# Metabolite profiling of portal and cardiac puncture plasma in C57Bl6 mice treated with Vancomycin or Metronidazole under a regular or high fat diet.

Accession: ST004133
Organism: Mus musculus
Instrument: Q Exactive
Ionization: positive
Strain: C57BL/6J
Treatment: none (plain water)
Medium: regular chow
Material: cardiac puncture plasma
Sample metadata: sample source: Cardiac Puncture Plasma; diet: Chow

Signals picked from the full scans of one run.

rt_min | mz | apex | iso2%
3.67 | 123.050 | 2.8e5 | -
3.68 | 123.058 | 6.5e5 | -
3.68 | 123.060 | 2.9e5 | -
3.69 | 310.145 | 3.2e5 | -
3.70 | 309.149 | 2.0e5 | -
3.70 | 308.129 | 3.7e5 | -
3.71 | 176.037 | 2.7e6 | -
3.71 | 129.065 | 5.8e5 | -
3.71 | 224.040 | 4.7e5 | -
3.71 | 208.097 | 4.4e5 | -
3.71 | 162.021 | 3.2e5 | -
3.71 | 137.045 | 2.7e5 | -
3.71 | 222.024 | 2.7e5 | -
3.71 | 275.104 | 2.5e5 | -
3.71 | 216.122 | 2.0e5 | -
3.71 | 247.091 | 1.2e6 | -
3.71 | 134.026 | 8.1e5 | -
3.71 | 115.050 | 7.6e5 | -
3.71 | 242.030 | 2.1e5 | -
3.72 | 307.133 | 1.9e5 | -
3.72 | 192.090 | 2.9e5 | -
3.72 | 226.142 | 2.5e5 | -
3.72 | 256.029 | 2.2e5 | -
3.73 | 414.118 | 1.9e5 | -
3.74 | 210.113 | 1.5e6 | -
3.74 | 193.087 | 1.1e6 | -
3.74 | 130.049 | 1.1e6 | -
3.74 | 147.076 | 6.4e5 | -
3.74 | 209.117 | 5.0e5 | -
3.74 | 250.986 | 4.2e5 | -
3.74 | 153.054 | 3.9e5 | -
3.76 | 185.127 | 6.4e5 | -
3.77 | 263.104 | 2.6e5 | -
3.78 | 170.080 | 2.2e5 | -
3.78 | 314.085 | 1.2e6 | -
3.78 | 313.089 | 6.0e5 | -
3.78 | 160.071 | 1.9e5 | -
3.78 | 238.143 | 1.8e5 | -
3.79 | 209.137 | 7.4e5 | -
3.79 | 248.111 | 2.4e5 | -
3.79 | 199.107 | 2.2e5 | -
3.79 | 190.070 | 4.2e5 | -
3.79 | 162.075 | 3.4e5 | -
3.79 | 172.059 | 2.6e5 | -
3.80 | 154.043 | 1.1e6 | -
3.80 | 154.037 | 2.9e5 | -
3.80 | 74.096 | 5.9e5 | -
3.81 | 369.349 | 3.3e5 | -
3.81 | 123.051 | 2.0e5 | -
3.83 | 90.054 | 2.1e5 | -
3.84 | 168.122 | 7.4e5 | -
3.84 | 302.121 | 5.7e5 | -
3.84 | 194.066 | 2.5e5 | -
3.84 | 89.059 | 2.5e5 | -
3.85 | 230.101 | 1.9e5 | -
3.86 | 132.065 | 3.1e5 | -
3.86 | 133.085 | 2.5e5 | -
3.86 | 168.122 | 8.1e5 | -
3.86 | 173.077 | 1.8e5 | -
3.96 | 480.275 | 3.7e5 | -
3.99 | 498.285 | 3.7e5 | -
4.00 | 146.059 | 4.7e5 | -
4.01 | 121.039 | 5.5e5 | -
4.01 | 284.204 | 1.9e5 | -
4.02 | 139.049 | 1.3e6 | -
4.02 | 267.178 | 4.3e5 | -
4.05 | 462.194 | 2.6e5 | -
4.07 | 132.076 | 4.8e5 | -
4.07 | 134.059 | 1.8e5 | -
4.07 | 202.052 | 1.7e5 | -
4.08 | 136.061 | 3.3e5 | -
4.08 | 201.061 | 2.9e5 | -
4.09 | 134.059 | 2.0e5 | -
4.09 | 107.052 | 1.8e5 | -
4.10 | 316.084 | 4.1e5 | -
4.10 | 342.246 | 2.2e5 | -
4.11 | 212.112 | 9.6e5 | -
4.11 | 327.137 | 2.6e5 | -
4.11 | 194.047 | 6.4e5 | -
4.11 | 146.055 | 4.9e5 | -
4.11 | 190.106 | 2.6e5 | -
4.11 | 617.174 | 2.2e5 | -
4.11 | 178.052 | 1.9e5 | -
4.12 | 128.045 | 3.3e5 | -
4.12 | 86.059 | 2.7e5 | -
4.12 | 670.178 | 2.2e5 | -
4.12 | 225.158 | 1.9e5 | -
4.12 | 116.070 | 1.1e6 | -
4.12 | 195.112 | 2.9e5 | -
4.12 | 232.189 | 2.3e5 | -
4.13 | 503.865 | 4.2e5 | -
4.13 | 476.838 | 9.8e5 | -
4.13 | 480.833 | 3.2e5 | -
4.14 | 145.049 | 5.3e5 | -
4.14 | 188.073 | 5.2e5 | -
4.14 | 214.179 | 5.0e5 | -
4.14 | 669.174 | 4.8e5 | -
4.14 | 162.054 | 3.6e5 | -
4.14 | 163.059 | 3.5e5 | -
4.14 | 147.050 | 2.6e5 | -
4.14 | 202.070 | 2.3e5 | -
4.14 | 221.091 | 2.2e5 | -
4.14 | 717.158 | 2.0e5 | 36
4.14 | 134.063 | 1.8e6 | -
4.14 | 480.789 | 1.6e6 | 94
4.14 | 194.065 | 1.2e6 | -
4.14 | 478.792 | 5.9e5 | -
4.14 | 484.785 | 5.3e5 | -
4.14 | 189.061 | 4.9e5 | -
4.14 | 104.045 | 3.5e5 | -
4.14 | 295.126 | 2.9e5 | -
4.14 | 134.057 | 2.7e5 | -
4.15 | 147.075 | 9.3e5 | -
4.15 | 219.075 | 7.9e5 | -
4.15 | 279.132 | 6.8e5 | -
4.15 | 162.075 | 6.7e5 | -
4.15 | 616.171 | 6.1e5 | -
4.15 | 180.086 | 5.6e5 | 21
4.15 | 203.076 | 4.2e5 | -
4.15 | 155.042 | 2.7e5 | -
4.15 | 114.066 | 2.4e5 | -
4.15 | 297.034 | 1.8e5 | -
4.15 | 283.173 | 2.3e5 | -
4.15 | 116.046 | 1.8e5 | -
4.15 | 505.863 | 4.4e5 | -
4.17 | 267.057 | 1.5e6 | -
4.17 | 231.071 | 4.5e5 | -
4.17 | 188.066 | 3.0e5 | -
4.17 | 287.108 | 3.7e5 | -
4.17 | 369.349 | 2.7e5 | -
4.17 | 121.031 | 2.2e5 | -
4.17 | 310.183 | 1.9e5 | -
4.18 | 159.028 | 1.0e6 | -
4.18 | 282.152 | 3.4e5 | -
4.18 | 510.203 | 2.4e5 | -
4.18 | 85.039 | 2.1e5 | -
4.18 | 73.039 | 2.0e5 | -
4.18 | 177.038 | 4.5e5 | -
4.18 | 228.194 | 2.3e5 | -
4.18 | 501.867 | 1.7e5 | -
4.19 | 470.347 | 2.1e5 | -
4.19 | 441.327 | 1.9e5 | -
4.19 | 711.063 | 1.6e6 | -
4.19 | 204.085 | 7.5e5 | -
4.19 | 184.059 | 3.9e5 | -
4.19 | 503.048 | 2.8e5 | -
4.19 | 218.064 | 2.5e5 | -
4.19 | 206.101 | 2.3e5 | -
4.19 | 158.080 | 9.1e5 | -
4.19 | 499.054 | 7.1e5 | -
4.19 | 176.091 | 2.9e5 | -
4.19 | 495.060 | 2.1e5 | -
4.20 | 501.051 | 5.4e5 | -
4.20 | 144.065 | 4.1e5 | -
4.20 | 212.148 | 4.2e5 | -
4.20 | 133.085 | 2.8e5 | -
4.23 | 209.054 | 1.8e6 | -
4.23 | 442.057 | 4.0e5 | -
4.23 | 391.050 | 4.0e5 | -
4.23 | 142.021 | 2.5e5 | -
4.23 | 714.058 | 2.2e5 | -
4.23 | 707.069 | 2.1e5 | -
4.23 | 132.076 | 4.7e5 | -
4.23 | 393.047 | 4.0e5 | -
4.24 | 450.045 | 2.9e5 | -
4.24 | 196.125 | 6.3e5 | -
4.24 | 253.091 | 2.0e5 | -
4.25 | 497.057 | 5.8e5 | -
4.25 | 298.094 | 3.3e5 | -
4.25 | 179.044 | 5.3e5 | -
4.25 | 374.090 | 3.7e5 | -
4.26 | 217.103 | 7.1e5 | -
4.27 | 169.035 | 1.8e6 | -
4.27 | 314.089 | 2.1e5 | -
4.27 | 397.924 | 2.0e5 | -
4.27 | 216.085 | 9.9e5 | -
4.27 | 137.045 | 1.8e5 | -
4.27 | 155.044 | 7.3e5 | -
4.27 | 198.075 | 2.0e5 | -
4.28 | 448.048 | 7.0e5 | -
4.30 | 338.047 | 1.7e6 | -
4.30 | 446.051 | 1.1e6 | -
4.30 | 444.054 | 9.7e5 | -
4.30 | 336.050 | 9.2e5 | -
4.30 | 709.066 | 7.7e5 | -
4.30 | 285.045 | 6.0e5 | -
4.30 | 177.042 | 5.9e5 | -
4.30 | 179.039 | 5.8e5 | -
4.30 | 342.042 | 5.7e5 | -
4.30 | 719.052 | 3.6e5 | -
4.30 | 286.101 | 1.8e5 | -
4.30 | 713.060 | 1.9e6 | -
4.30 | 717.054 | 8.5e5 | -
4.30 | 186.075 | 5.2e5 | -
4.30 | 283.048 | 3.8e5 | -
4.30 | 395.045 | 2.2e5 | -
4.30 | 280.091 | 1.8e5 | -
4.31 | 154.060 | 4.0e5 | -
4.32 | 173.066 | 1.1e6 | -
4.32 | 715.057 | 1.5e6 | -
